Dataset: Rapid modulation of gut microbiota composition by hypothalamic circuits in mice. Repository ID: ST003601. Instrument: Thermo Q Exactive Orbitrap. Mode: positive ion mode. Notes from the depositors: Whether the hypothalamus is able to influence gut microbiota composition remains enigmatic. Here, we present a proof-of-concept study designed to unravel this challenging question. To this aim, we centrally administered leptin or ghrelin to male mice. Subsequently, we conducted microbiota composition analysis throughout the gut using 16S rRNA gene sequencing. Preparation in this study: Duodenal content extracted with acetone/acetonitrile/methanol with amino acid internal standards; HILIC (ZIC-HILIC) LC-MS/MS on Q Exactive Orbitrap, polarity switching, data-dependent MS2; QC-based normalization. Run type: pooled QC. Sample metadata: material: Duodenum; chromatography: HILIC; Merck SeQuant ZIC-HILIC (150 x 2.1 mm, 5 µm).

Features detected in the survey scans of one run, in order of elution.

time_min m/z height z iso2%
7.03 101.0709 2.1e5 - -
7.03 332.2440 1.6e5 - -
7.09 83.0581 1.2e6 - -
7.09 531.3095 1.2e6 1 -
7.09 550.3510 1.7e5 - -
7.14 342.2382 1.3e6 1 -
7.14 146.9802 1.3e6 - -
7.14 130.0862 9.6e5 - -
7.14 441.3067 9.0e5 1 -
7.14 82.0481 7.0e5 - -
7.14 187.1229 5.4e5 - -
7.14 374.2534 4.6e5 - -
7.14 247.1650 4.0e5 - -
7.14 416.3000 3.0e5 - -
7.14 70.0651 2.2e5 - -
7.14 288.1915 1.8e5 - -
7.14 496.2715 1.1e5 - -
7.14 170.0963 6.3e4 - -
7.14 102.1277 4.7e4 - -
7.20 304.2114 1.3e6 1 -
7.20 118.1226 1.1e6 - -
7.20 549.3200 1.0e6 1 -
7.20 475.2913 6.7e5 1 -
7.20 558.2337 5.1e5 - -
7.20 174.1488 4.4e5 - -
7.20 202.1437 3.3e5 - -
7.20 342.1906 2.9e5 - -
7.20 173.0920 1.5e5 - -
7.20 213.1595 1.3e5 - -
7.20 100.1119 1.0e5 - -
7.20 185.1647 8.8e4 - -
7.20 124.0869 7.8e4 - -
7.20 288.1550 7.5e4 - -
7.20 158.0964 7.1e4 - -
7.20 186.1488 4.8e4 - -
7.25 235.1108 1.2e6 - -
7.25 346.3311 6.6e5 - -
7.25 800.5793 6.1e5 - -
7.25 318.2092 5.7e5 - -
7.25 79.0291 5.4e5 - -
7.25 170.0811 5.1e5 - -
7.25 376.2245 5.0e5 - -
7.25 116.0706 4.7e5 - -
7.25 230.1384 3.5e5 - -
7.25 120.0807 3.1e5 - -
7.25 99.0916 2.7e5 - -
7.25 540.3753 2.2e5 1 -
7.25 224.0950 2.2e5 - -
7.25 532.2932 2.2e5 - -
7.25 515.2825 2.0e5 - -
7.25 187.1077 2.0e5 - -
7.25 572.3442 1.9e5 - -
7.25 61.0286 1.8e5 - -
7.25 194.1174 1.5e5 - -
7.25 83.0663 1.5e5 - -
7.25 432.2799 1.2e5 - -
7.25 364.2224 9.3e4 - -
7.25 414.2340 8.7e4 - -
7.25 206.0846 8.3e4 - -
7.25 179.0637 8.2e4 - -
7.25 587.3627 6.1e4 - -
7.25 165.1022 4.9e4 - -
7.30 84.0573 1.5e6 1 -
7.30 302.1958 7.0e5 1 -
7.30 812.5425 6.8e5 1 15
7.30 429.3069 6.7e5 1 -
7.30 836.5423 5.3e5 1 -
7.30 219.1364 4.9e5 - -
7.30 152.0705 4.6e5 - -
7.30 159.0651 4.3e5 - -
7.30 656.3606 2.7e5 - -
7.30 410.2098 2.6e5 - -
7.30 270.1332 2.4e5 - -
7.30 413.2753 2.4e5 - -
7.30 461.2784 2.1e5 - -
7.30 528.3756 1.8e5 1 -
7.30 85.0671 1.5e5 - -
7.30 288.1800 1.3e5 - -
7.30 174.1123 1.2e5 - -
7.30 151.0964 1.2e5 - -
7.30 400.2185 1.0e5 - -
7.30 351.1046 8.8e4 - -
7.30 170.0923 7.8e4 - -
7.30 169.1334 6.8e4 - -
7.30 60.0809 5.6e4 - -
7.30 123.0854 5.3e4 - -
7.36 148.0426 1.7e6 1 4
7.36 89.0419 1.6e6 - -
7.36 270.0848 1.4e6 - -
7.36 218.1496 6.3e5 - -
7.36 85.0285 3.1e5 - -
7.36 130.0498 2.9e5 - -
7.36 88.1120 2.8e5 - -
7.36 156.1383 2.8e5 - -
7.36 113.0345 2.6e5 - -
7.36 195.1227 2.2e5 - -
7.36 369.3510 1.9e5 - -
7.36 166.0654 1.8e5 - -
7.36 160.0966 1.6e5 - -
7.36 228.1956 1.4e5 - -
